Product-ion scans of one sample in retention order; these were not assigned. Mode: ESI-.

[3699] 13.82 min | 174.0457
96.9636 (100) 97.9204 (83) 130.1120 (90) 142.9847 (99)

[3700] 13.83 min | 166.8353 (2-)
148.9734 (1) 166.8355 (100)

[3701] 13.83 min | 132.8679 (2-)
132.8679 (100) 132.8864 (17)

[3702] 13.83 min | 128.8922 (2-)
59.0132 (1) 85.0293 (2) 128.8923 (100)

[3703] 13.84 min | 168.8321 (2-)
126.9037 (2) 168.8325 (100)

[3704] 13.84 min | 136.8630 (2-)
93.0346 (1) 136.8629 (100)

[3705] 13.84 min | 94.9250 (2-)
76.9697 (1) 79.9571 (5) 91.6330 (1) 94.9251 (100) 108.4855 (1)

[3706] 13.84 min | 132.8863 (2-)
132.8680 (100) 132.8864 (18)

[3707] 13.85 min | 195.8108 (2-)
70.9457 (12) 72.9428 (10) 87.9724 (2) 89.9695 (3) 160.8422 (100) 195.8111 (58)

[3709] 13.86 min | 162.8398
162.8392 (100)

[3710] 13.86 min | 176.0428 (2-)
51.8254 (60) 51.8578 (57) 55.5349 (64) 56.9370 (63) 57.5290 (73) 59.5796 (67) 61.8320 (77) 67.6356 (62) 71.9664 (66) 72.0896 (63) 87.9370 (82) 91.6334 (100) 92.6390 (70) 95.3147 (63) 121.7006 (84) 139.9041 (75) 147.5286 (87) 159.2431 (81) 160.2405 (79) 181.2133 (74) 190.8460 (85)

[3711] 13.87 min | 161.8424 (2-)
161.8424 (100) 162.8388 (6)

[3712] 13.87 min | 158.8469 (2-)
97.0659 (1) 115.0765 (1) 158.8468 (100)

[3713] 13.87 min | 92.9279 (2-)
92.9280 (100) 93.0345 (6)

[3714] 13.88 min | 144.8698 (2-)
72.9427 (2) 74.9398 (1) 83.0501 (2) 101.0608 (4) 129.8700 (1) 144.8698 (100)

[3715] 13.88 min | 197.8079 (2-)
70.9456 (3) 72.9428 (6) 160.8422 (37) 162.8393 (100) 197.8082 (76)

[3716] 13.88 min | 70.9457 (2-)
70.9456 (100) 72.6452 (73) 73.2370 (68) 76.6655 (62) 80.7517 (74) 82.8351 (68) 83.5693 (64) 84.4009 (74)

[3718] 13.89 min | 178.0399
80.9851 (18) 90.0320 (17) 135.0023 (21) 136.0155 (26) 143.1128 (18) 178.0372 (100)

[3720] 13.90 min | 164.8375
164.8369 (100)

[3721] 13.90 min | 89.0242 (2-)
71.0135 (2) 87.0086 (2) 89.0243 (100)

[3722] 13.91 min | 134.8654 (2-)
134.8655 (100) 134.8946 (1)

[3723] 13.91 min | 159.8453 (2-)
159.8453 (100) 160.8422 (11)

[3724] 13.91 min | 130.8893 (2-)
87.0450 (2) 130.8893 (100)

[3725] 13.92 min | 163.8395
163.8397 (100)

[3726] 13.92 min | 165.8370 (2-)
165.8372 (100) 166.0183 (6) 166.8360 (3)

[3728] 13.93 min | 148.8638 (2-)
50.1806 (1) 54.5731 (1) 60.9885 (1) 67.2624 (1) 67.8713 (1) 71.3624 (1) 76.9698 (1) 98.2596 (1) 99.5515 (1) 100.0042 (1) 103.3462 (1) 105.0710 (4) 109.3513 (1) 110.5164 (1) 123.6317 (1) 127.6560 (1) 130.9804 (1) 133.4855 (1) 148.8638 (100) 154.5238 (1) 159.8301 (1)

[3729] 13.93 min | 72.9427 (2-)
55.7676 (80) 59.6960 (88) 70.6978 (100)

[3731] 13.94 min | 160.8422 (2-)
160.8423 (100)

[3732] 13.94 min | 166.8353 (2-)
148.9733 (1) 166.8354 (100)

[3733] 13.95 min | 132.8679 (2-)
132.8680 (100) 132.8864 (22)

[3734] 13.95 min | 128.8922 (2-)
85.0293 (1) 128.8923 (100)

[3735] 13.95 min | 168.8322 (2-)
126.9037 (2) 168.8325 (100)

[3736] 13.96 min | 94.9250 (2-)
76.9698 (1) 79.9570 (2) 91.6328 (1) 94.9250 (100)

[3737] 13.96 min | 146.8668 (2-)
146.8669 (100) 147.0199 (1)

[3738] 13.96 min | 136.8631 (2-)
93.0345 (1) 136.8629 (100)

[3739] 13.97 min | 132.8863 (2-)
132.8680 (100) 132.8864 (20)

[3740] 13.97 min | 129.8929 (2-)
50.2576 (1) 52.1850 (1) 52.5769 (1) 55.5339 (1) 61.5305 (1) 70.8241 (1) 80.4695 (1) 83.1732 (1) 85.7056 (1) 88.0403 (2) 105.9528 (1) 112.3901 (1) 112.4335 (1) 112.5373 (1) 129.8930 (100) 138.1143 (1)

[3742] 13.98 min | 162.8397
162.8392 (100)

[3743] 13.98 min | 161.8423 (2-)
161.8424 (100) 162.8389 (8)

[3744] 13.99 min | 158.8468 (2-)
97.0659 (1) 158.8468 (100)

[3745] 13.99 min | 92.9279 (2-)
92.9279 (100) 93.0344 (3)

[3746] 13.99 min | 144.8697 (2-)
72.9427 (2) 74.9398 (1) 83.0500 (2) 101.0608 (2) 129.8701 (1) 144.8698 (100)

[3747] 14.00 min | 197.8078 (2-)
70.9456 (2) 72.9428 (8) 74.9398 (3) 160.8421 (33) 162.8392 (100) 197.8081 (71)

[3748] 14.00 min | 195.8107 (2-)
70.9457 (11) 72.9428 (10) 87.9723 (2) 89.9695 (2) 158.8461 (3) 160.8422 (100) 195.8111 (58)

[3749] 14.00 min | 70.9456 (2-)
55.4496 (38) 55.6770 (37) 56.4487 (33) 57.9327 (35) 70.9457 (100) 72.4851 (39) 73.4331 (37) 73.5530 (36) 74.8244 (36) 88.1197 (45)

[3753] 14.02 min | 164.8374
164.8368 (100)

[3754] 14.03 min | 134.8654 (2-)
134.8654 (100) 134.8944 (1)

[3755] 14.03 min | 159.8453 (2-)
159.8453 (100) 160.8422 (7)

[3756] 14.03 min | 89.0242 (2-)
71.0135 (3) 87.0087 (2) 89.0243 (100) 91.6329 (1)

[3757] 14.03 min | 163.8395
163.8397 (100)

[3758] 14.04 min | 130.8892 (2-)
65.6042 (1) 87.0449 (2) 130.8893 (100)

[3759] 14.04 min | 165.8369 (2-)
79.9571 (1) 165.8372 (100)

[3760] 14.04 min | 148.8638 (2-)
52.0753 (1) 91.6323 (6) 105.0711 (1) 130.9809 (1) 148.8638 (100) 166.7634 (1)

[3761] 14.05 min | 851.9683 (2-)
126.0558 (9) 138.0560 (35) 154.0510 (100) 161.0454 (19) 179.0560 (9) 272.0776 (33) 282.3362 (8) 404.0515 (9) 432.7910 (10) 582.1609 (10) 590.8214 (11) 640.5652 (10) 646.6151 (41) 647.6227 (12) 655.3679 (9) 662.2722 (9) 714.7867 (11) 747.5273 (10) 1023.5331 (11) 1084.3490 (11) 1142.8571 (13) 1394.7306 (11)

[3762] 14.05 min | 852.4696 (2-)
138.0561 (18) 143.0348 (14) 150.0559 (17) 154.0511 (100) 170.0458 (17) 179.0566 (14) 262.0947 (13) 272.0775 (19) 281.2486 (12) 301.6540 (13) 364.1258 (13) 390.3740 (17) 436.6971 (12) 475.9388 (13) 543.2695 (12) 646.6171 (72) 722.7491 (13) 755.9899 (15) 993.1560 (14) 1209.3761 (16) 1234.7616 (17) 1667.3827 (17)

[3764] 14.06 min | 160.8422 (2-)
160.8423 (100)

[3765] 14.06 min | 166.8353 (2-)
148.9733 (1) 166.8354 (100)

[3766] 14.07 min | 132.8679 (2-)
132.8680 (100) 132.8864 (18)

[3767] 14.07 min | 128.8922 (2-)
85.0292 (1) 128.8922 (100)

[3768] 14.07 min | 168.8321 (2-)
126.9038 (1) 168.8325 (100)

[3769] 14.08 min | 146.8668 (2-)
52.4063 (1) 146.8669 (100)

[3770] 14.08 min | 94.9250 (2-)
79.9570 (2) 94.9250 (100)

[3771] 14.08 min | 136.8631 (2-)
59.2232 (1) 91.6325 (1) 93.0345 (1) 136.8629 (100)

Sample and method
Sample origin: Mus musculus
Mass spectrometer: Thermo Exactive Plus Orbitrap
Run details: treatment: medium control (no LPS, complete medium); method: HILIC, negative mode; time: 9 h; material: bone marrow-derived macrophages; genotype: wild type; chromatography: HILIC; XBridge BEH Amide (150 x 2.1mm, 2.5um)
Project: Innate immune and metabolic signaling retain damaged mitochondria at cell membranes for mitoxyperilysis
